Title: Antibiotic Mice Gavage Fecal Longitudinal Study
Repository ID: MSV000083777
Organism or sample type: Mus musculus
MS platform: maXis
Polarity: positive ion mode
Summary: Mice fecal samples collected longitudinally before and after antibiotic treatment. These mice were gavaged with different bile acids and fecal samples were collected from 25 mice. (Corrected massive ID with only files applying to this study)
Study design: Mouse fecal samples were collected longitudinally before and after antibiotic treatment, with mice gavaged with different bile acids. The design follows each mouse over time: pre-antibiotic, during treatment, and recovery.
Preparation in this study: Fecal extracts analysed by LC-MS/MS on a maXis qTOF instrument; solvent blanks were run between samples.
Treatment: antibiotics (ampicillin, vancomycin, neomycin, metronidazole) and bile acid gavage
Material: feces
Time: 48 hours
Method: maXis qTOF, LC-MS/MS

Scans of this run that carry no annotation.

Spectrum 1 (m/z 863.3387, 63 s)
Mz: [116.0518, 145.0466, 163.0609, 166.0913, 168.0684, 204.0889, 205.0983, 228.1023, 228.1394, 242.0985, 245.1427, 297.1043, 325.1122, 326.1245, 347.1925, 366.1390, 375.2016, 380.1309, 388.1096, 454.2404, 455.2003, 506.2490, 528.1889, 532.2681, 550.2766, 551.2659, 701.8072, 735.3328, 753.3730, 852.3066, 853.1653]
intensity: [4, 8, 100, 6, 8, 24, 7, 5, 5, 4, 4, 5, 25, 8, 6, 23, 5, 4, 4, 4, 5, 5, 5, 10, 44, 14, 4, 5, 8, 6, 4]

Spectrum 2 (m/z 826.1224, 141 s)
Mz: [57.9551, 144.0728, 164.0402, 168.0646, 181.0567, 186.0703, 188.0695, 189.0696, 203.1039, 204.0864, 205.0980, 206.0892, 261.1454, 267.0949, 275.0781, 287.1239, 304.2134, 322.0973, 325.1168, 341.1662, 378.1150, 397.1316, 478.1748, 528.1931, 621.9341, 622.0289, 623.0171, 624.0350]
intensity: [4, 4, 4, 4, 4, 5, 54, 21, 5, 13, 34, 7, 4, 4, 3, 3, 4, 4, 5, 4, 4, 3, 4, 4, 4, 100, 15, 4]

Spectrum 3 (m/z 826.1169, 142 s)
Mz: [138.0551, 151.0602, 158.0209, 168.0634, 177.0534, 186.0740, 188.0723, 204.0908, 205.0942, 261.0912, 265.0902, 268.0707, 366.1147, 367.1513, 490.1731, 621.9214, 622.0316, 622.9139, 623.0297, 624.0474, 649.1685, 652.1310, 782.1691]
intensity: [6, 3, 3, 5, 3, 4, 36, 7, 9, 2, 3, 2, 2, 3, 2, 2, 100, 3, 18, 3, 2, 3, 3]

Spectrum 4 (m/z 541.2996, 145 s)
Mz: [86.1013, 119.0825, 139.0910, 147.1134, 155.0697, 165.1046, 166.0827, 166.1039, 173.0871, 180.1183, 181.0904, 183.1122, 184.1076, 188.0686, 195.1161, 203.0404, 209.0899, 213.1213, 214.1266, 220.1209, 226.0894, 232.0539, 234.0901, 269.1296, 291.1270, 311.1806, 312.1490, 329.1400, 329.1795, 337.0309, 340.1354, 342.1619, 376.2243, 387.1540, 539.2939, 541.2922]
intensity: [6, 7, 16, 15, 6, 23, 9, 10, 11, 10, 8, 19, 11, 36, 11, 7, 16, 100, 9, 7, 9, 6, 6, 6, 11, 8, 7, 8, 11, 10, 6, 6, 8, 8, 7, 9]

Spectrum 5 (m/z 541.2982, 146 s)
Mz: [110.0190, 110.0701, 116.0692, 126.0569, 136.0763, 139.0893, 140.0209, 146.0607, 147.1070, 148.0609, 164.0765, 165.0980, 168.0604, 182.1097, 183.1152, 188.0689, 198.1232, 201.1248, 202.0986, 204.0541, 208.1132, 209.0951, 213.1230, 214.1253, 230.1479, 235.0954, 252.0972, 311.1758, 312.1558, 315.1028, 323.1665, 329.1801, 364.1493, 426.2365, 435.0007, 541.2939]
intensity: [8, 8, 14, 10, 9, 20, 7, 9, 9, 7, 8, 25, 7, 11, 23, 25, 13, 7, 7, 8, 13, 20, 100, 17, 7, 7, 8, 8, 25, 7, 9, 14, 7, 8, 8, 12]

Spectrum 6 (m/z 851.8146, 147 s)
Mz: [91.0388, 126.0548, 138.0532, 144.0717, 151.0382, 167.0302, 168.0642, 169.0668, 181.0663, 186.0773, 196.0613, 197.0507, 204.0277, 204.0869, 205.0936, 214.0704, 215.0564, 229.1516, 232.0838, 233.1454, 256.0835, 274.0931, 275.0954, 276.0907, 281.1103, 292.1031, 293.1020, 366.1408, 367.1367, 410.2090, 429.1768, 657.2312, 658.2468, 836.2499]
intensity: [5, 7, 8, 4, 4, 10, 31, 4, 4, 14, 7, 4, 4, 89, 14, 7, 10, 24, 9, 7, 8, 100, 15, 7, 4, 35, 5, 42, 7, 4, 4, 8, 5, 4]

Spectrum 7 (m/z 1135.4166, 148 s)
Mz: [158.0930, 167.0339, 168.0311, 168.0597, 186.0760, 204.0851, 205.0917, 206.0880, 274.0916, 275.1039, 292.0475, 292.1018, 293.0985, 325.1091, 366.0877, 366.1387, 367.1469, 436.1372, 454.1522, 486.1538, 512.1879, 528.1886, 529.1846, 613.2049, 616.2180, 617.2716, 657.2316, 658.2425, 659.2335, 690.2435, 722.3077, 731.2767, 732.2511, 819.2840, 984.3761, 1077.4272]
intensity: [3, 6, 3, 9, 5, 31, 9, 3, 73, 8, 4, 100, 17, 3, 6, 100, 8, 4, 7, 3, 4, 17, 3, 3, 3, 3, 32, 19, 4, 4, 4, 3, 3, 7, 3, 4]

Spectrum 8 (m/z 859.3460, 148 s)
Mz: [126.0610, 127.0367, 138.0539, 145.0508, 163.0607, 168.0680, 173.0903, 174.0963, 186.0733, 204.0856, 205.0938, 274.0930, 274.1392, 275.0977, 316.0883, 325.1099, 352.0973, 366.1414, 367.1395, 393.2180, 454.2072, 454.6918, 454.7305, 501.2689, 528.1887, 529.1863, 532.2643, 616.2762, 690.2395, 692.2642, 693.2535, 704.3412, 705.3480, 706.3547, 735.3263, 852.3082]
intensity: [4, 5, 7, 9, 62, 12, 16, 4, 9, 100, 19, 9, 12, 4, 4, 13, 4, 51, 8, 4, 3, 4, 6, 8, 17, 4, 12, 6, 8, 3, 4, 51, 21, 5, 4, 6]

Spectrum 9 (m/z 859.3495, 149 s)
Mz: [85.0300, 126.0539, 127.0377, 138.0527, 145.0492, 163.0607, 164.0658, 168.0663, 173.0931, 186.0748, 204.0860, 205.0914, 274.1396, 325.1129, 329.1821, 366.1389, 367.1436, 431.2181, 454.2162, 454.7213, 501.2692, 528.1927, 529.2007, 532.2634, 533.2593, 535.2439, 536.2482, 616.2799, 616.7637, 690.2473, 691.2582, 697.7825, 704.3484, 705.3527, 706.3497, 852.2946]
intensity: [3, 4, 7, 8, 13, 61, 5, 11, 29, 5, 100, 12, 7, 15, 6, 49, 11, 5, 9, 7, 9, 16, 3, 18, 4, 11, 3, 4, 3, 9, 4, 3, 69, 21, 8, 6]

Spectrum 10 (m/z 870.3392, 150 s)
Mz: [85.0319, 126.0538, 127.0420, 145.0527, 163.0618, 164.0621, 168.0686, 173.0905, 174.0997, 204.0874, 205.0898, 206.0901, 274.1453, 325.1104, 326.0947, 347.0967, 366.1372, 367.1443, 385.1562, 431.2182, 528.1932, 532.2518, 535.2409, 535.7449, 568.1814, 690.2493, 694.2733, 704.3452, 705.3495, 706.3513, 726.3256, 727.3340, 728.3252, 789.3480, 852.3030, 853.2871]
intensity: [12, 14, 12, 28, 100, 18, 25, 63, 6, 87, 7, 8, 14, 26, 10, 18, 65, 19, 9, 9, 44, 8, 9, 7, 7, 8, 7, 37, 9, 9, 17, 9, 6, 6, 7, 8]

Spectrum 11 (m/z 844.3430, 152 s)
Mz: [126.0533, 127.0398, 138.0581, 145.0526, 163.0597, 164.0607, 168.0670, 173.0930, 186.0744, 199.1094, 204.0868, 205.0882, 228.1330, 274.1408, 295.1057, 296.1044, 324.1417, 325.1109, 329.1868, 347.1276, 366.1388, 368.1738, 407.1624, 454.2131, 498.1702, 501.2639, 502.2816, 528.1907, 532.2615, 533.2730, 535.2585, 690.2416, 704.2486, 704.3475, 705.3373, 822.2877]
intensity: [6, 3, 11, 6, 45, 4, 23, 19, 4, 3, 100, 9, 3, 3, 11, 4, 6, 9, 4, 4, 35, 4, 5, 13, 3, 9, 5, 12, 22, 4, 4, 5, 4, 48, 16, 4]

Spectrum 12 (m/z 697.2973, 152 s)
Mz: [116.0690, 121.0344, 138.0588, 140.0389, 145.0518, 163.0604, 168.0596, 173.0940, 186.0738, 190.0455, 204.0870, 205.0909, 206.0914, 208.0662, 213.1190, 228.1384, 233.1118, 274.1385, 310.1709, 316.0826, 317.0898, 324.1359, 325.1140, 329.1861, 334.0948, 345.1361, 352.1000, 366.1360, 368.1395, 484.2486, 495.1036, 501.2690, 519.1216, 532.2561, 681.2448, 695.3282]
intensity: [7, 12, 16, 7, 10, 13, 17, 15, 36, 10, 100, 12, 9, 7, 7, 8, 6, 22, 7, 11, 9, 31, 7, 11, 7, 8, 7, 16, 11, 8, 6, 8, 7, 16, 6, 8]
